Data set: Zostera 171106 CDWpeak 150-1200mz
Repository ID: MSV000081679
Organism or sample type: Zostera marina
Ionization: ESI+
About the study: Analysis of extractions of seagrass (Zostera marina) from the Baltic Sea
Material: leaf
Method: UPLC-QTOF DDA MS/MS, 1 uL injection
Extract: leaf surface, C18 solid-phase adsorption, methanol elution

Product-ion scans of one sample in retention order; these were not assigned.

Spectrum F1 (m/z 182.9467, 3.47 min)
155.089|1.00 167.120|0.38
167.012|0.31 171.219|0.24
150.970|0.20

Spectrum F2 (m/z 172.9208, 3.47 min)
158.001|1.00 158.960|0.12
158.996|0.06 155.068|0.04
154.968|0.03 166.063|0.03
149.992|0.03 154.087|0.03
159.119|0.03

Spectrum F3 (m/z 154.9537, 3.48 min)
153.070|1.00

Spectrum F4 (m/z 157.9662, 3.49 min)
158.096|1.00 158.003|0.61
157.047|0.02 156.991|0.02
157.087|0.02 157.002|0.02
158.161|0.01 158.036|0.01
157.021|0.01 157.096|0.01
157.102|0.01 157.055|0.01
157.035|0.01

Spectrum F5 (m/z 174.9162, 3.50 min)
158.001|1.00 158.008|0.32
158.959|0.20 158.967|0.11
155.973|0.05 160.109|0.04
159.007|0.04 157.111|0.03
170.825|0.03

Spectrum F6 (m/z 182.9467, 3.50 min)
165.060|1.00 159.970|0.94
167.960|0.87 153.092|0.75
165.091|0.70 167.008|0.68
166.119|0.61

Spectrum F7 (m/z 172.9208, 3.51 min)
158.001|1.00 158.008|0.32
158.962|0.12 159.117|0.03
151.078|0.03 157.976|0.02
158.112|0.02 154.986|0.02
154.967|0.02 156.967|0.02
159.096|0.02 152.081|0.02

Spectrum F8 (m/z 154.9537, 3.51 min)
154.991|1.00 155.123|0.25
155.087|0.12 153.995|0.10
155.152|0.08 155.109|0.07
155.082|0.05 154.002|0.03
154.045|0.03 154.078|0.02
155.066|0.02

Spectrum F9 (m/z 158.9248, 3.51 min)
158.096|1.00 158.003|0.50
158.103|0.31 159.102|0.22
158.964|0.08 159.000|0.06
159.080|0.04 158.156|0.02
158.149|0.02 159.013|0.02
158.054|0.02 159.069|0.01

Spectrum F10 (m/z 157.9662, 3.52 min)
150.913|1.00

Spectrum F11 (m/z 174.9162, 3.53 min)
158.003|1.00 158.960|0.18
159.007|0.08 155.975|0.07
157.071|0.07 156.970|0.05
159.015|0.05 160.009|0.04
152.076|0.04 156.958|0.04
155.042|0.03 158.033|0.03
155.081|0.03 157.012|0.03

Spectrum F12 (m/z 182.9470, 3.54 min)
155.087|1.00 154.073|0.82
167.980|0.59

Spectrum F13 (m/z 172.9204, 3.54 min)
158.001|1.00 155.099|0.07
158.961|0.07 163.130|0.05
154.970|0.05 155.086|0.04
171.094|0.04 155.968|0.02

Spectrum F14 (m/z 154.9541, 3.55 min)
153.059|1.00

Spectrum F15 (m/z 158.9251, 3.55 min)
158.096|1.00 158.003|0.69
159.097|0.13 158.960|0.11
158.156|0.06 159.087|0.04
158.975|0.03 159.120|0.02
158.072|0.02 159.163|0.01
159.001|0.01

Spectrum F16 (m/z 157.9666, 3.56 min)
156.135|1.00 150.877|0.86

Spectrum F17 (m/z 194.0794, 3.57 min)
155.973|1.00 154.966|0.96
154.992|0.63 154.985|0.53
151.981|0.36 153.957|0.29
179.992|0.25 152.964|0.22
156.983|0.11 152.956|0.11
156.967|0.10 153.982|0.08
151.973|0.07 153.006|0.07

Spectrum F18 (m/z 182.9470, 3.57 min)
167.008|1.00 168.001|0.56
165.053|0.54 155.080|0.52
153.003|0.51 167.973|0.44
178.987|0.42 153.965|0.40
166.058|0.34 178.065|0.30

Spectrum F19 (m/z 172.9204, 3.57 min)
158.003|1.00 159.103|0.11
158.962|0.11 154.967|0.07
158.969|0.07 153.999|0.04
169.967|0.03 156.068|0.03
156.921|0.02 158.094|0.02
153.023|0.02

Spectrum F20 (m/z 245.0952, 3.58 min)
206.917|1.00 245.095|0.70
165.915|0.23 208.008|0.23
205.032|0.22 186.934|0.19
188.901|0.19 188.982|0.18
176.145|0.15 232.168|0.15
161.956|0.14 178.992|0.12
217.845|0.12 162.917|0.10

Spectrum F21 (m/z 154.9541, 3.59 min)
151.102|1.00

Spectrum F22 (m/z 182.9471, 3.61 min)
155.086|1.00 165.919|0.59
155.051|0.51

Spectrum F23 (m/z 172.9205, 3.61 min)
158.003|1.00 158.962|0.23
159.079|0.07 154.963|0.04
155.069|0.04 155.090|0.04
158.998|0.04 167.891|0.03
153.065|0.03 157.108|0.03
154.053|0.03

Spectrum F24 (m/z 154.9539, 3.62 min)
154.995|1.00 154.985|0.98
155.086|0.36 154.062|0.17
154.000|0.17 153.994|0.13
155.124|0.12 155.096|0.11
154.044|0.10 154.163|0.10
154.057|0.10 155.112|0.09
155.166|0.09 154.026|0.08

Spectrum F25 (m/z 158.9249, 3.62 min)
153.964|1.00

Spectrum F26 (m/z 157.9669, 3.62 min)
158.096|1.00 158.002|0.50
157.084|0.07 158.074|0.05
158.150|0.04 157.102|0.03
156.808|0.02 157.096|0.02
158.049|0.01 157.044|0.01
157.127|0.01 158.164|0.01
156.972|0.01 158.121|0.01

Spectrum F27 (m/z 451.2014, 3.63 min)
413.269|1.00 408.162|0.19
451.202|0.19 414.284|0.12
434.217|0.11 433.671|0.10
435.228|0.09 431.121|0.09
367.747|0.08 245.954|0.08
251.007|0.08 324.798|0.07
370.674|0.07 412.936|0.07

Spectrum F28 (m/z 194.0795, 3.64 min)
154.988|1.00 155.973|0.93
154.967|0.84 153.954|0.30
155.960|0.25 152.964|0.23
151.983|0.18 156.967|0.17
151.972|0.14 179.988|0.13
153.033|0.11 152.950|0.10
156.981|0.09 153.977|0.08

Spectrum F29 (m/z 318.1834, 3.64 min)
199.130|1.00 199.140|0.31
236.833|0.15 238.836|0.08
237.840|0.05 200.127|0.05
277.901|0.05 301.085|0.03
238.849|0.03 271.954|0.03
218.847|0.03 277.870|0.03
280.001|0.03 259.894|0.02

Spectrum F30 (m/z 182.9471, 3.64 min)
167.013|1.00 167.023|0.88
169.808|0.41 165.930|0.38

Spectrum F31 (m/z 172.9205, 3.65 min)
158.002|1.00 158.960|0.17
154.993|0.05 159.005|0.03
159.074|0.03 154.971|0.03
154.985|0.02 156.108|0.02
155.087|0.02 156.985|0.02
160.098|0.02 154.068|0.02
158.144|0.02 159.107|0.02

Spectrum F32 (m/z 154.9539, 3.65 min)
153.025|1.00 153.073|0.67
153.083|0.50

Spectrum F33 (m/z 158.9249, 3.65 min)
158.098|1.00 158.006|0.34
157.997|0.21 158.119|0.17
159.098|0.09 159.074|0.06
158.966|0.05 159.106|0.05
159.121|0.03 158.982|0.01
159.129|0.01 158.152|0.01
159.052|0.01 158.047|0.01

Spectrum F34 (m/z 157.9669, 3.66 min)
152.065|1.00 156.074|0.89

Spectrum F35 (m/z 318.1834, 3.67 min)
199.136|1.00 236.831|0.82
236.842|0.28 238.827|0.24
318.181|0.23 260.874|0.15
279.088|0.15 303.151|0.12
237.886|0.10 237.852|0.09
241.026|0.08 258.876|0.08
279.102|0.08 238.836|0.08

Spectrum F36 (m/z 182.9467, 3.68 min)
164.112|1.00 169.123|0.49
160.140|0.39 166.966|0.30
178.810|0.23

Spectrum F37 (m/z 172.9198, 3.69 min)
158.002|1.00 158.962|0.11
154.968|0.03 160.114|0.03
152.057|0.03 154.990|0.03
153.992|0.03 158.040|0.02
159.105|0.02 159.073|0.02
150.040|0.02

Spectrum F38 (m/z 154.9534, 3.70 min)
153.062|1.00

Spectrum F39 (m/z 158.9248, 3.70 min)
156.052|1.00 150.990|0.81

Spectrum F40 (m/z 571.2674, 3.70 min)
429.702|1.00 382.910|0.95
490.371|0.84 453.731|0.78
484.673|0.76 277.882|0.73
296.066|0.70 442.833|0.68
432.893|0.65 458.164|0.65
473.938|0.59 344.240|0.57
395.154|0.57 409.687|0.54

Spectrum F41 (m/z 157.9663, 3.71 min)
158.096|1.00 158.002|0.62
157.085|0.17 157.062|0.09
157.102|0.06 157.005|0.03
156.972|0.02 157.141|0.02
157.052|0.02 157.122|0.01

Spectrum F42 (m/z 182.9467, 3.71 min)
167.013|1.00 166.064|0.85
158.092|0.65 154.049|0.63
150.972|0.54

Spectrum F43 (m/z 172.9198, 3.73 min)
158.001|1.00 158.962|0.23
156.040|0.10 154.024|0.04
159.101|0.04 154.973|0.03
152.103|0.02

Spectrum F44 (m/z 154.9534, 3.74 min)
154.989|1.00 155.071|0.09
153.999|0.09 154.122|0.09
155.092|0.08 154.081|0.07
155.085|0.07 154.156|0.06
154.959|0.06 155.108|0.05
153.989|0.04 155.122|0.04
154.039|0.03 155.021|0.03

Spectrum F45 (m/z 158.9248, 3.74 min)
150.973|1.00 155.975|0.85

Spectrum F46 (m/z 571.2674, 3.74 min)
529.222|1.00 447.719|0.93
428.163|0.91 559.381|0.73
530.002|0.69 339.224|0.67
528.151|0.67 533.471|0.67
453.744|0.60 435.720|0.58
468.144|0.58 299.095|0.53
338.867|0.53 409.010|0.53

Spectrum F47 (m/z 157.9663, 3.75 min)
157.964|1.00 156.037|0.67

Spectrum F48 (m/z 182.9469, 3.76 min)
165.929|1.00 153.961|0.70
178.127|0.63 167.015|0.54
165.991|0.43 153.092|0.41
178.992|0.41 165.982|0.38

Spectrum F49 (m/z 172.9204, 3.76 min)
158.002|1.00 158.963|0.20
154.092|0.10 153.829|0.09
154.964|0.08 159.071|0.07
155.972|0.07 159.112|0.07
159.006|0.06 159.103|0.06
152.059|0.05

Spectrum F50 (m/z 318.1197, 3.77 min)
236.844|1.00 236.831|0.93
199.129|0.46 238.835|0.38
199.138|0.37 262.871|0.31
278.039|0.26 197.864|0.24
237.864|0.23 276.038|0.23
260.895|0.22 286.068|0.22
234.913|0.20 189.121|0.19

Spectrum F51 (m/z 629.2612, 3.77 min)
339.210|1.00 359.749|0.73
531.739|0.68 550.126|0.63
214.876|0.59 495.710|0.59
385.250|0.51 408.806|0.49
346.849|0.46 357.825|0.46
570.069|0.46 172.891|0.44
320.823|0.44

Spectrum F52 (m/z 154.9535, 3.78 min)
154.989|1.00 155.083|0.23
155.092|0.22 153.997|0.21
154.106|0.11 155.058|0.10
154.119|0.07 155.121|0.06
154.069|0.04 154.077|0.04
153.961|0.04 155.105|0.04
154.018|0.04 154.145|0.03

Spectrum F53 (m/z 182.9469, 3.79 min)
152.077|1.00 165.054|0.81
165.111|0.69 155.086|0.65
153.050|0.54 164.979|0.51

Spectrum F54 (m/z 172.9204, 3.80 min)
158.003|1.00 157.996|0.34
158.967|0.06 155.086|0.05
153.057|0.04 155.051|0.04
154.992|0.03 158.951|0.03
159.012|0.03 155.092|0.03
154.100|0.03 156.059|0.03

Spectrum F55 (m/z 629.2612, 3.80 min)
410.208|1.00 410.753|1.00
408.939|0.96 585.984|0.92
475.715|0.87 551.125|0.87
416.059|0.83 563.215|0.83
585.272|0.83 588.620|0.83
172.951|0.79 478.754|0.79
506.922|0.79 570.314|0.79

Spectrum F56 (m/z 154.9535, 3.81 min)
154.992|1.00 154.986|0.47
154.000|0.29 155.068|0.08
153.987|0.08 154.077|0.06
155.036|0.05 154.047|0.04
155.089|0.03 153.951|0.03
155.128|0.03 154.055|0.03
155.122|0.03

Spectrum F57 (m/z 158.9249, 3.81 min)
158.097|1.00 158.002|0.56
159.097|0.19 158.963|0.07
158.159|0.06 159.117|0.04
158.956|0.04 159.012|0.03
159.071|0.02 159.150|0.01
158.182|0.01

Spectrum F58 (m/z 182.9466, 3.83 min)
150.950|1.00 165.169|1.00
155.082|0.93 165.058|0.93
166.092|0.93

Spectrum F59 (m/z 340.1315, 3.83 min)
301.076|1.00 301.143|0.24
174.959|0.07 302.080|0.06
239.114|0.04 301.124|0.04
220.865|0.04 214.948|0.04
216.052|0.03 327.099|0.03
321.225|0.03 260.873|0.03
237.127|0.03 172.951|0.03

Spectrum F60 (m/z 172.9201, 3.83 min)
158.003|1.00 157.995|0.30
155.968|0.08 158.965|0.08
155.982|0.08 167.171|0.06
155.070|0.05 159.054|0.05
155.104|0.04 159.105|0.04
162.103|0.04 159.004|0.03

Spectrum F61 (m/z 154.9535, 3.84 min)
154.991|1.00 153.993|0.16
154.002|0.13 155.088|0.08
155.142|0.04 155.059|0.03
154.162|0.03 155.083|0.03
155.132|0.03 154.121|0.02
155.072|0.02 155.158|0.02

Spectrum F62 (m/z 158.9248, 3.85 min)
155.014|1.00

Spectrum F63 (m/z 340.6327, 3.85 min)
301.076|1.00 301.137|0.29
302.145|0.10 302.079|0.09
254.976|0.05 239.043|0.04
172.954|0.04 220.868|0.04
197.101|0.03 262.873|0.03
215.178|0.03 281.919|0.03
164.052|0.03 324.953|0.03

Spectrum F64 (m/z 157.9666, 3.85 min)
158.097|1.00 158.002|0.42
157.169|0.19 157.101|0.06
158.170|0.03 157.084|0.03
157.048|0.03 156.985|0.02
158.117|0.02 157.064|0.02
157.074|0.01 158.132|0.01
158.157|0.01 158.149|0.01

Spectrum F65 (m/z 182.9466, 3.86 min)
151.083|1.00 165.065|0.55
162.959|0.49 177.141|0.45
157.100|0.41 167.145|0.41
161.871|0.35 165.043|0.35

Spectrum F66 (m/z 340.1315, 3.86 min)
301.075|1.00 301.143|0.26
302.146|0.11 302.081|0.11
259.882|0.08 301.098|0.06
280.899|0.04 259.829|0.04
174.955|0.04 298.094|0.04
258.869|0.03 310.030|0.03
240.969|0.03 235.881|0.03

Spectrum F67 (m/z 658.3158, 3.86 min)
519.144|1.00 614.744|0.83
433.031|0.70 465.029|0.60
544.118|0.57 644.591|0.57
521.015|0.53 487.343|0.51
529.536|0.49 192.143|0.47
307.132|0.47 335.025|0.45
379.153|0.45 207.022|0.43

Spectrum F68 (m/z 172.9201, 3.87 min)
158.001|1.00 158.996|0.05
156.045|0.04 156.106|0.04
158.139|0.03 154.996|0.03
154.968|0.02 160.103|0.02

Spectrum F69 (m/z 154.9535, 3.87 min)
154.992|1.00 153.995|0.65
154.983|0.47 155.094|0.34
155.080|0.27 154.072|0.18
154.088|0.18 153.949|0.13
155.065|0.13 154.106|0.12
154.118|0.11 154.012|0.10
154.155|0.10

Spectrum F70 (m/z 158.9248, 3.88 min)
158.095|1.00 158.003|0.61
159.098|0.27 158.962|0.09
159.121|0.04 159.003|0.02
158.952|0.02 158.146|0.02
158.122|0.02 158.064|0.01
158.176|0.01 159.075|0.01

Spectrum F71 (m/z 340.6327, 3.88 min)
301.074|1.00 301.143|0.47
301.085|0.37 302.081|0.36
259.874|0.16 302.133|0.15
255.077|0.12 257.820|0.10
261.850|0.09 303.089|0.09
177.112|0.08 285.060|0.07
326.121|0.07 259.049|0.07

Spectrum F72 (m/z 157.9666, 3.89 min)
158.095|1.00 158.002|0.66
158.155|0.12 157.103|0.07
157.008|0.04 157.072|0.02
157.043|0.02 157.083|0.02
157.050|0.01 156.995|0.01
157.884|0.01 158.195|0.01
156.988|0.01 156.969|0.01

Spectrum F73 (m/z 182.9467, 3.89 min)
155.083|1.00 165.062|0.58
180.029|0.50 161.097|0.45
180.991|0.32

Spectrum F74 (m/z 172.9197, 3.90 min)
158.001|1.00 153.054|0.13
159.115|0.08 158.959|0.07
158.095|0.05 155.965|0.04
159.005|0.03 156.966|0.03
160.076|0.03 155.981|0.03
149.989|0.03 154.951|0.03

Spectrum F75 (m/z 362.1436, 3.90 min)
281.077|1.00 281.063|0.88
279.036|0.65 282.078|0.58
302.004|0.42 326.228|0.36
282.062|0.35 279.023|0.31
262.871|0.30 346.060|0.27
305.967|0.27 233.032|0.25
308.228|0.25 282.029|0.25

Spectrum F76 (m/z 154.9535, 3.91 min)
153.067|1.00

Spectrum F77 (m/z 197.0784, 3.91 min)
179.106|1.00 158.960|0.55
158.002|0.51 155.974|0.15
161.097|0.15 180.111|0.12
154.988|0.06 154.963|0.06
155.967|0.06 159.002|0.03
179.990|0.03 159.061|0.03
160.055|0.03

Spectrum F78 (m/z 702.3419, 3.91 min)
447.047|1.00 484.733|0.67
579.698|0.59 507.859|0.48
346.048|0.40 244.969|0.36
524.173|0.36 312.197|0.29
525.392|0.29 513.618|0.28
422.921|0.27 498.063|0.27
481.972|0.25 632.044|0.25

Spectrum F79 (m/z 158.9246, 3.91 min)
151.074|1.00

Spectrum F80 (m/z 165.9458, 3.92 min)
155.975|1.00

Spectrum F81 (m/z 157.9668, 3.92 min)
155.045|1.00

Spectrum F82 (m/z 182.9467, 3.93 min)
157.042|1.00 150.977|0.93
155.086|0.78 155.060|0.56

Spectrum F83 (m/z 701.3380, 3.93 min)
580.162|1.00 400.704|0.63
551.658|0.56 302.085|0.48
375.000|0.48 454.294|0.48
666.281|0.46 607.032|0.42
319.041|0.38 396.718|0.37
428.823|0.37 436.951|0.37
538.493|0.37 308.294|0.35

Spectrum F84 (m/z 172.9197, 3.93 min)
158.004|1.00 158.959|0.11
154.967|0.07 156.972|0.07
158.089|0.06 153.050|0.04
152.053|0.04 154.985|0.04
158.098|0.04 154.041|0.03
159.010|0.02

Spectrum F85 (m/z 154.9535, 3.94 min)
154.990|1.00 154.000|0.10
154.964|0.08 154.160|0.07
155.129|0.07 155.119|0.07
154.005|0.05 155.152|0.05
154.909|0.05 154.118|0.05
155.067|0.04 155.085|0.04
154.065|0.03 153.962|0.03

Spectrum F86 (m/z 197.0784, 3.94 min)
158.961|1.00 158.002|0.92
155.975|0.19 154.990|0.16
154.966|0.11 155.967|0.07
179.989|0.07 156.973|0.04
156.960|0.03 182.957|0.03
159.968|0.03 156.005|0.02
159.952|0.02 160.057|0.02

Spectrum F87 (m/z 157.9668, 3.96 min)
156.097|1.00

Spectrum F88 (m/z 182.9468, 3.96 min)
166.037|1.00

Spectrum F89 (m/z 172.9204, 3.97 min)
158.001|1.00 158.963|0.17
159.007|0.07 152.061|0.05
159.101|0.05 156.048|0.05
153.058|0.03 158.039|0.03
154.038|0.03 154.963|0.02
171.103|0.02

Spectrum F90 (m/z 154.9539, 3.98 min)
152.053|1.00 151.060|0.95

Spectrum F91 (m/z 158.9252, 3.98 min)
157.086|1.00
